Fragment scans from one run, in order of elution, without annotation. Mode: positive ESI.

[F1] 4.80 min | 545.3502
-----
283.1729,"12"
357.1469,"11"
415.3191,"23"
457.2736,"15"
468.2836,"10"
469.3626,"12"
485.2462,"21"
487.3486,"19"
501.3766,"10"
509.3806,"11"
510.3659,"27"
527.2167,"100"
528.3431,"47"
536.7451,"14"
-----

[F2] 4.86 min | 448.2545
-----
97.0647,"3"
165.0316,"21"
166.0345,"6"
241.0639,"4"
297.1251,"6"
298.1292,"13"
353.1890,"21"
354.1923,"100"
391.1440,"16"
392.1479,"41"
-----

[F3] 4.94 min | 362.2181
-----
95.0741,"5"
99.0786,"16"
111.0725,"8"
113.0163,"11"
115.0606,"12"
123.1593,"10"
156.9617,"13"
181.2080,"4"
215.2133,"6"
232.0925,"9"
302.2015,"7"
327.2624,"13"
343.6523,"7"
345.1883,"100"
-----

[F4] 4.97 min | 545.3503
-----
255.1785,"11"
341.1908,"11"
355.1562,"17"
415.1904,"21"
455.3954,"15"
457.2578,"21"
469.5081,"12"
485.2553,"35"
487.3916,"31"
501.2334,"12"
510.2610,"27"
526.5020,"20"
527.3517,"100"
528.2612,"85"
-----

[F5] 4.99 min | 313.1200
-----
83.0506,"51"
174.9963,"24"
181.0384,"11"
183.1431,"11"
195.0890,"12"
207.2511,"11"
239.1219,"13"
253.1519,"23"
255.1053,"11"
257.0577,"91"
267.1948,"27"
271.2287,"15"
277.2063,"20"
295.1747,"100"
-----

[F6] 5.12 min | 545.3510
-----
311.1814,"10"
415.1929,"23"
455.3104,"20"
457.3339,"17"
468.3236,"11"
482.4879,"10"
485.2851,"21"
487.3832,"29"
488.1029,"10"
489.0541,"22"
509.3854,"22"
510.2967,"22"
527.3057,"100"
528.2678,"61"
-----

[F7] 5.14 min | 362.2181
-----
101.1264,"12"
113.0155,"16"
115.1281,"9"
123.0622,"12"
141.1855,"7"
157.1166,"9"
285.1698,"5"
299.3326,"5"
311.1869,"5"
317.3324,"5"
327.1972,"11"
344.2964,"32"
345.1828,"100"
362.2219,"58"
-----

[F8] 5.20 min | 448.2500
-----
99.0533,"16"
123.0298,"14"
157.0665,"16"
169.0989,"34"
204.1105,"14"
318.2171,"27"
355.7253,"91"
356.3532,"14"
371.3227,"18"
393.1339,"32"
413.2701,"28"
429.3785,"15"
430.4757,"54"
431.2622,"100"
-----

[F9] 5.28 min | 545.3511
-----
253.2664,"4"
255.2635,"4"
321.9038,"4"
419.3299,"4"
445.0512,"4"
479.0280,"4"
485.1890,"4"
501.3966,"4"
507.1448,"5"
510.3163,"5"
527.2118,"23"
528.2875,"13"
536.2069,"100"
536.9310,"34"
-----

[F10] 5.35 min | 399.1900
-----
101.0962,"3"
143.0108,"5"
199.0735,"31"
287.0688,"13"
299.1627,"10"
343.1314,"100"
-----

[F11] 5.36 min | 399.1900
-----
199.0685,"12"
299.1776,"83"
343.1322,"100"
381.2892,"4"
-----

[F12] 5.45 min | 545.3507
-----
257.2050,"14"
325.2418,"15"
357.2857,"14"
398.4683,"16"
413.2580,"13"
415.3994,"19"
478.3458,"67"
484.9765,"15"
487.3662,"39"
499.4203,"16"
501.4053,"13"
509.4247,"30"
527.4164,"100"
528.3408,"55"
-----

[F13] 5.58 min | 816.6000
-----
272.2575,"8"
723.3892,"3"
757.9495,"23"
758.6372,"100"
-----

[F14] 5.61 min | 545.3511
-----
272.2542,"95"
273.3032,"100"
274.2670,"18"
389.3682,"3"
444.8733,"6"
457.4136,"4"
459.1263,"7"
478.0335,"3"
485.2973,"5"
487.2988,"6"
510.4456,"7"
527.4460,"11"
528.4128,"14"
-----

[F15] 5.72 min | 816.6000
-----
133.0862,"39"
174.8948,"4"
177.1135,"10"
184.0744,"4"
225.8731,"4"
272.2590,"100"
474.8277,"5"
526.9907,"4"
589.2637,"4"
655.8662,"6"
664.7184,"4"
672.4713,"4"
698.4487,"4"
718.6072,"5"
-----

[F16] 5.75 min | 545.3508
-----
273.3304,"51"
397.2018,"25"
415.3585,"25"
445.4558,"33"
446.3579,"34"
457.2701,"22"
459.9496,"25"
485.4400,"25"
510.3170,"38"
526.3796,"23"
527.4011,"100"
528.3509,"49"
536.0301,"30"
536.7825,"26"
-----

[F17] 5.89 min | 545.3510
-----
321.2536,"19"
340.3409,"18"
415.3765,"30"
447.3510,"18"
469.3568,"27"
485.2543,"18"
487.4354,"35"
489.2182,"22"
510.3686,"29"
517.5208,"16"
526.4280,"18"
527.4849,"100"
528.4158,"52"
536.5242,"28"
-----

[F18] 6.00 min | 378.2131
-----
97.0510,"42"
99.0735,"44"
101.0443,"24"
113.0146,"36"
115.1042,"35"
123.1342,"26"
141.1008,"20"
157.0417,"47"
248.0331,"32"
318.1713,"19"
343.2331,"19"
359.3108,"19"
360.2776,"100"
361.1239,"64"
-----

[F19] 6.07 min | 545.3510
-----
184.2376,"12"
186.1471,"15"
193.0876,"14"
253.1024,"23"
299.2016,"13"
399.3457,"12"
413.6935,"11"
487.2857,"21"
499.5350,"11"
510.3893,"24"
526.5122,"100"
527.4136,"73"
528.3063,"40"
536.4377,"30"
-----

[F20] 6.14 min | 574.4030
-----
472.8019,"7"
481.0674,"100"
481.8953,"21"
539.3337,"10"
555.6185,"4"
556.4370,"7"
557.3210,"16"
565.1924,"10"
-----

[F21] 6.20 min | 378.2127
-----
101.0952,"32"
109.1178,"19"
111.1399,"21"
113.1147,"46"
115.0402,"43"
123.1450,"37"
125.0785,"13"
155.1766,"16"
157.1220,"60"
195.1196,"17"
248.2607,"43"
318.2355,"25"
360.3584,"100"
361.2199,"85"
-----

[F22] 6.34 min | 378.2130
-----
97.0795,"26"
99.0469,"42"
101.0041,"18"
113.1006,"29"
115.0485,"30"
123.1212,"23"
157.1389,"45"
231.1533,"15"
248.0886,"33"
318.1363,"13"
343.2155,"19"
359.4102,"24"
360.2682,"100"
361.2345,"64"
-----

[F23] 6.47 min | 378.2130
-----
97.0679,"47"
99.0418,"43"
111.1512,"15"
113.1371,"43"
115.1437,"46"
141.0979,"25"
157.1119,"38"
231.1208,"15"
248.1749,"21"
318.2474,"15"
343.2250,"27"
359.4440,"13"
360.3329,"100"
361.2805,"77"
-----

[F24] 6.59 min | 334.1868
-----
97.0975,"25"
99.0268,"20"
109.1354,"16"
141.0864,"14"
149.0894,"13"
157.0354,"20"
167.2075,"14"
169.0968,"19"
171.1794,"22"
215.2336,"22"
280.3234,"14"
299.0346,"20"
316.2864,"81"
317.2368,"100"
-----

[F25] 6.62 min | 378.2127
-----
101.0848,"21"
113.0659,"18"
115.1049,"39"
123.0551,"32"
141.1597,"15"
157.1184,"37"
248.1981,"30"
318.1180,"13"
319.2466,"11"
342.3788,"16"
343.2872,"24"
359.4221,"19"
360.3637,"100"
361.2387,"72"
-----

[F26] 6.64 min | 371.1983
-----
83.0331,"6"
101.0201,"6"
159.0238,"45"
165.1006,"9"
211.0426,"6"
215.0490,"100"
259.1644,"6"
268.2725,"12"
271.1208,"6"
283.0499,"8"
311.2068,"7"
315.0658,"8"
353.2566,"24"
354.2317,"5"
-----

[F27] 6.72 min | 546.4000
-----
104.1071,"42"
105.1103,"12"
133.0863,"4"
184.0739,"100"
185.0776,"37"
186.0783,"23"
247.2061,"3"
291.2329,"3"
528.3370,"10"
-----

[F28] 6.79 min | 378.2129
-----
97.0637,"33"
99.0718,"43"
111.1282,"24"
113.1158,"27"
115.1514,"32"
123.0934,"21"
141.0800,"19"
157.0465,"29"
248.1588,"30"
291.8338,"14"
318.3414,"17"
359.3095,"20"
360.2788,"100"
361.1779,"81"
-----

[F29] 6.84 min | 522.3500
-----
184.1903,"31"
185.1161,"10"
503.4494,"100"
504.2263,"38"
-----

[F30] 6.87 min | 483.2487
-----
104.1072,"33"
146.9824,"23"
184.0740,"84"
185.0776,"3"
337.2751,"12"
439.2232,"3"
464.3150,"9"
483.2501,"100"
-----

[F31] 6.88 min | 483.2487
-----
104.1250,"14"
146.9690,"5"
184.0769,"33"
337.3897,"3"
359.3821,"4"
464.3851,"100"
465.3576,"42"
-----

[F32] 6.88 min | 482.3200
-----
104.1087,"10"
184.0892,"25"
464.3823,"100"
465.4165,"3"
-----

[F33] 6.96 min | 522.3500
-----
104.1070,"46"
105.1103,"14"
184.0737,"100"
185.0774,"36"
186.0781,"26"
504.3364,"13"
522.3464,"26"
-----

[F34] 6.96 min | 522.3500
-----
184.1167,"19"
185.1009,"8"
186.0861,"5"
502.4315,"4"
503.4184,"18"
504.4038,"100"
505.0731,"3"
-----

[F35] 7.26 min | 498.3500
-----
104.1071,"6"
184.0739,"100"
185.0775,"39"
186.0782,"29"
480.3363,"3"
-----

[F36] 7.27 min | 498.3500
-----
184.0417,"100"
185.0518,"39"
186.0712,"18"
479.3379,"80"
480.3184,"96"
-----

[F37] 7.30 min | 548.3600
-----
104.1071,"49"
105.1103,"11"
184.0738,"100"
185.0776,"33"
186.0783,"23"
530.3527,"12"
548.3633,"51"
-----

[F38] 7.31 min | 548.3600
-----
184.0491,"31"
185.0586,"9"
186.0469,"4"
528.6048,"3"
529.4247,"100"
530.3670,"78"
-----

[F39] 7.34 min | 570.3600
-----
184.0697,"16"
510.3105,"7"
552.4151,"100"
553.4219,"24"
-----

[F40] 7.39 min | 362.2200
-----
97.1131,"11"
99.1276,"17"
111.1270,"8"
113.0612,"11"
115.0822,"10"
123.0753,"10"
141.1168,"6"
157.1179,"16"
243.0587,"9"
302.2440,"13"
327.1570,"11"
343.2541,"8"
344.3308,"46"
345.1745,"100"
-----

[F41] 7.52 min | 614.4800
-----
415.2521,"100"
496.3799,"11"
497.3632,"33"
554.3138,"12"
596.6785,"5"
597.4739,"46"
-----

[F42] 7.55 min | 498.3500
-----
104.1070,"40"
105.1102,"12"
184.0737,"100"
185.0773,"33"
186.0780,"22"
480.3357,"7"
498.3467,"11"
-----

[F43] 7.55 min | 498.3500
-----
104.1281,"6"
184.0740,"23"
185.0688,"7"
479.3916,"100"
480.3579,"28"
-----

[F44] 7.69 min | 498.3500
-----
104.1070,"46"
105.1103,"14"
184.0737,"100"
185.0773,"37"
186.0780,"27"
480.3357,"11"
498.3469,"28"
-----

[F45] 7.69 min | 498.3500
-----
104.1197,"10"
105.1349,"5"
184.0826,"35"
185.0976,"13"
186.1102,"5"
478.3804,"4"
479.4472,"100"
480.3903,"97"
-----

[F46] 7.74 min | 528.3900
-----
104.1071,"48"
184.0739,"100"
510.3841,"9"
528.3947,"35"
-----

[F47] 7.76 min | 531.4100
-----
104.1071,"40"
105.1103,"13"
184.0739,"100"
185.0775,"35"
186.0783,"21"
512.3936,"4"
513.3964,"10"
-----

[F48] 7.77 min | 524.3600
-----
184.1051,"32"
185.0679,"10"
186.0993,"4"
505.4422,"100"
506.3852,"71"
-----

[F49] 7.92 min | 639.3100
-----
337.0241,"3"
393.0874,"5"
394.0905,"9"
395.0925,"7"
526.1854,"15"
527.1880,"29"
582.2474,"27"
583.2507,"100"
639.3129,"16"
-----

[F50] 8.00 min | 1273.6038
-----
252.8371,"3"
337.0245,"4"
393.0887,"13"
407.0785,"4"
434.3036,"3"
436.5133,"3"
456.6649,"3"
525.1799,"27"
566.3174,"4"
581.2432,"100"
606.9083,"3"
637.3064,"18"
672.3718,"4"
1167.2319,"4"
-----

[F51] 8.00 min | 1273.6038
-----
525.1914,"11"
581.2744,"38"
637.3567,"100"
-----

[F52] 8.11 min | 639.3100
-----
338.0277,"3"
393.0863,"4"
394.0909,"7"
395.0927,"6"
526.1854,"13"
527.1877,"29"
582.2473,"21"
583.2505,"100"
639.3121,"15"
-----

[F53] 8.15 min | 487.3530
-----
346.3321,"20"
469.3944,"100"
470.3717,"3"
-----

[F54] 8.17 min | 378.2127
-----
97.0791,"37"
99.0592,"49"
111.0993,"18"
113.0209,"25"
115.1266,"42"
123.1178,"24"
141.0854,"22"
157.0955,"46"
195.2434,"34"
248.1415,"23"
318.1638,"21"
343.2495,"20"
360.3040,"100"
361.2741,"86"
-----

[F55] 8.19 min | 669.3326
-----
181.0266,"22"
189.0317,"4"
227.0476,"4"
245.0945,"8"
283.1104,"13"
313.1209,"32"
369.1835,"100"
383.1993,"3"
501.1452,"4"
557.2084,"54"
613.2711,"82"
669.3334,"32"
-----

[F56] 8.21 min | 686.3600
-----
386.1955,"6"
401.2410,"5"
651.4749,"4"
669.3577,"100"
-----

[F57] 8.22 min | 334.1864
-----
97.1018,"37"
99.1250,"18"
101.0570,"26"
113.0983,"19"
115.0108,"21"
141.1727,"15"
157.0808,"18"
167.1219,"15"
169.2133,"24"
171.0679,"26"
215.2055,"24"
299.2714,"30"
316.3690,"66"
317.1870,"100"
-----

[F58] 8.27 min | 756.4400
-----
133.0861,"9"
184.0733,"5"
369.1853,"12"
557.2070,"5"
613.2707,"52"
669.3333,"100"
756.4340,"15"
-----

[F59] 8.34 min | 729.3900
-----
309.1347,"3"
439.3488,"3"
485.3385,"3"
599.4471,"7"
641.4039,"5"
669.4653,"12"
670.4351,"49"
671.4193,"100"
685.2345,"3"
710.9550,"8"
711.6844,"8"
-----

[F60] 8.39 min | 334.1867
-----
97.1220,"34"
101.1270,"29"
113.0995,"15"
115.1134,"20"
149.1788,"25"
167.1466,"15"
169.1808,"29"
171.1400,"30"
204.2110,"15"
215.1565,"20"
274.1960,"22"
299.3248,"35"
316.3693,"69"
317.2089,"100"
-----

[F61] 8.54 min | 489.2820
-----
359.1827,"12"
389.2688,"8"
401.2693,"14"
407.1125,"9"
429.1762,"21"
431.2928,"11"
433.2965,"7"
445.3701,"9"
453.2954,"10"
454.2145,"10"
470.5629,"14"
471.3707,"100"
472.2274,"39"
480.8607,"50"
-----

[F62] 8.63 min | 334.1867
-----
97.1359,"27"
99.1357,"22"
113.1176,"19"
149.1159,"27"
157.1570,"15"
169.1320,"29"
171.1588,"24"
204.1690,"12"
215.2255,"28"
274.2049,"12"
298.2986,"12"
299.2071,"12"
316.2003,"62"
317.1960,"100"
-----

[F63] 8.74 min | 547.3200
-----
146.9821,"91"
341.3058,"37"
342.3092,"17"
487.2803,"100"
488.2839,"54"
-----

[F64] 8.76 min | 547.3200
-----
487.4071,"100"
488.3029,"41"
-----

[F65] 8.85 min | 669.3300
-----
181.0265,"6"
245.0945,"4"
283.1103,"6"
313.1209,"16"
369.1835,"65"
557.2084,"39"
613.2709,"100"
669.3333,"71"
-----

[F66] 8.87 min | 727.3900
-----
295.1400,"24"
365.1626,"24"
367.2646,"23"
409.1103,"21"
483.3596,"25"
597.4341,"62"
639.4294,"30"
651.4983,"22"
667.4345,"63"
668.8416,"25"
669.5169,"50"
683.3029,"28"
709.2592,"100"
710.3943,"36"
-----

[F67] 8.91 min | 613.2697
-----
181.0266,"7"
189.0316,"4"
227.0476,"5"
245.0945,"8"
283.1103,"13"
313.1207,"100"
369.1834,"29"
501.1449,"9"
557.2081,"85"
613.2704,"38"
-----

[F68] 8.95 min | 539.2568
-----
131.0252,"4"
159.0434,"46"
175.0045,"14"
231.0492,"33"
253.0899,"20"
287.0433,"4"
409.2643,"3"
420.9058,"4"
479.1797,"6"
479.9323,"4"
481.1859,"4"
483.1722,"100"
483.8741,"3"
521.4266,"12"
-----

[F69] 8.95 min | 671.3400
-----
181.0265,"15"
245.0932,"6"
283.1099,"7"
313.1201,"15"
314.1242,"18"
315.1266,"8"
369.1833,"39"
370.1865,"59"
371.1891,"42"
558.2111,"28"
559.2123,"45"
613.2720,"5"
614.2731,"39"
615.2766,"100"
-----

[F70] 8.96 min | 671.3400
-----
283.2528,"8"
284.3415,"3"
369.1907,"4"
370.2236,"6"
558.2537,"5"
559.2550,"5"
613.3558,"12"
614.3704,"83"
615.3381,"100"
653.5655,"21"
654.5654,"21"
-----

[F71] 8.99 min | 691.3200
-----
184.0505,"100"
503.3038,"7"
517.3885,"6"
561.4337,"21"
577.3734,"7"
587.4753,"6"
603.5436,"8"
629.5980,"6"
631.5194,"22"
633.5844,"10"
655.3206,"6"
656.4510,"5"
673.4221,"42"
674.5717,"12"
-----

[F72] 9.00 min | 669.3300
-----
181.0265,"4"
283.1104,"4"
313.1208,"11"
369.1835,"56"
557.2082,"33"
613.2706,"100"
669.3327,"84"
-----

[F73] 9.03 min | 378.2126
-----
99.1246,"34"
113.1207,"22"
123.1289,"20"
141.0725,"12"
142.0975,"12"
155.1203,"10"
157.1888,"41"
195.2095,"14"
248.0352,"23"
290.1626,"10"
318.2238,"25"
359.3556,"16"
360.3390,"100"
361.2331,"71"
-----

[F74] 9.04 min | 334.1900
-----
99.0620,"18"
101.1376,"27"
111.1054,"11"
113.1480,"17"
115.1152,"21"
149.1567,"19"
157.1844,"18"
167.1400,"21"
168.9926,"20"
171.0575,"18"
215.1348,"21"
299.2236,"13"
316.2274,"35"
317.1627,"100"
-----

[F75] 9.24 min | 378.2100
-----
97.1190,"27"
99.1003,"32"
100.9985,"18"
111.1399,"16"
113.1390,"23"
115.1217,"33"
123.0979,"14"
141.1556,"19"
157.1301,"37"
248.1907,"27"
318.3221,"18"
343.2571,"19"
360.1586,"100"
361.2148,"86"
-----

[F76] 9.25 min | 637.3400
-----
165.0315,"2"
297.1259,"2"
353.1887,"32"
525.2207,"7"
581.2824,"54"
637.3430,"100"
-----

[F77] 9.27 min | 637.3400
-----
353.2293,"11"
525.2482,"4"
581.3116,"100"
-----

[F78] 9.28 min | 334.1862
-----
97.0702,"25"
99.1254,"14"
113.1112,"17"
115.1054,"19"
149.0938,"16"
157.1642,"19"
167.0965,"21"
169.1681,"18"
171.1014,"21"
215.1899,"29"
274.2442,"18"
299.2174,"14"
316.2669,"61"
317.2357,"100"
-----

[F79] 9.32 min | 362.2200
-----
97.1065,"8"
99.0413,"14"
101.0871,"12"
113.0199,"15"
123.0944,"9"
157.1083,"12"
243.2221,"7"
260.2715,"5"
285.3418,"5"
302.2439,"7"
326.4000,"7"
327.1663,"10"
344.3782,"41"
345.2218,"100"
-----

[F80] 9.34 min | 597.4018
-----
219.1635,"100"
524.1602,"6"
579.6660,"8"
580.4203,"19"
-----

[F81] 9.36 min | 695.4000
-----
637.4283,"100"
677.5415,"4"
-----

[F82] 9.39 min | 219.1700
-----
107.0347,"13"
109.1329,"6"
125.1217,"7"
158.1097,"3"
159.0829,"51"
160.0175,"5"
173.2143,"23"
177.1920,"45"
178.1138,"13"
191.2383,"34"
201.2036,"100"
203.1938,"6"
217.1612,"3"
-----

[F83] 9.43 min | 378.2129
-----
95.1183,"14"
99.0255,"61"
111.0522,"19"
113.0278,"35"
115.0652,"52"
123.1275,"40"
141.1070,"34"
155.1673,"14"
157.0700,"51"
248.2057,"23"
318.2604,"41"
343.3063,"41"
360.3879,"100"
361.3083,"87"
-----

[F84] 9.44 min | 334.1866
-----
97.0998,"29"
101.1225,"37"
113.1175,"22"
115.1079,"21"
149.0720,"12"
155.1814,"14"
157.1383,"17"
169.1375,"37"
171.1393,"27"
204.2457,"11"
215.1954,"29"
299.2508,"27"
316.1739,"90"
317.1622,"100"
-----

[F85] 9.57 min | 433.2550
-----
283.2688,"4"
303.2342,"5"
319.1687,"5"
320.9943,"6"
345.1902,"7"
373.2634,"15"
375.3498,"9"
387.2377,"6"
389.2302,"8"
397.3284,"8"
398.1304,"6"
414.3712,"7"
415.3177,"100"
416.2224,"57"
-----

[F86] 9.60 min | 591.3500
-----
184.0885,"19"
339.2153,"23"
403.2867,"8"
461.2557,"19"
503.3748,"12"
517.3769,"11"
529.3475,"11"
531.3177,"29"
533.2473,"18"
555.3337,"11"
556.3674,"9"
572.5746,"14"
573.4448,"100"
574.3983,"28"
-----

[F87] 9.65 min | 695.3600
-----
365.1828,"18"
379.2655,"18"
451.3551,"32"
465.3825,"23"
479.2943,"18"
507.4235,"20"
565.3611,"36"
607.3987,"20"
635.4199,"52"
637.5212,"38"
651.3312,"38"
659.5623,"19"
677.4968,"100"
678.5522,"21"
-----

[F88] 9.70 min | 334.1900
-----
97.0896,"30"
99.0382,"18"
109.0834,"17"
113.0725,"17"
149.0642,"15"
157.1817,"26"
167.1658,"16"
169.1211,"20"
171.1101,"27"
215.1225,"24"
274.2898,"14"
299.2585,"18"
316.2870,"63"
317.1980,"100"
-----

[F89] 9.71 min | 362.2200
-----
97.0872,"12"
99.0254,"16"
101.0526,"11"
113.0329,"15"
123.1341,"5"
137.1056,"5"
141.1326,"4"
157.0798,"11"
260.2509,"4"
302.2817,"6"
327.1782,"10"
343.2464,"6"
344.2605,"35"
345.1680,"100"
-----

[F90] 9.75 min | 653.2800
-----
329.0980,"8"
385.1613,"4"
409.0646,"6"
541.1590,"32"
597.2211,"100"
653.2844,"83"
-----

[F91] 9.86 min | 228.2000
-----
151.1578,"3"
175.1974,"39"
193.2122,"87"
210.2050,"18"
211.1905,"100"
-----

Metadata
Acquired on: LTQ Velos ETD
Run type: pooled QC
Method: LC-MS/MS lipidomics positive mode
Dataset: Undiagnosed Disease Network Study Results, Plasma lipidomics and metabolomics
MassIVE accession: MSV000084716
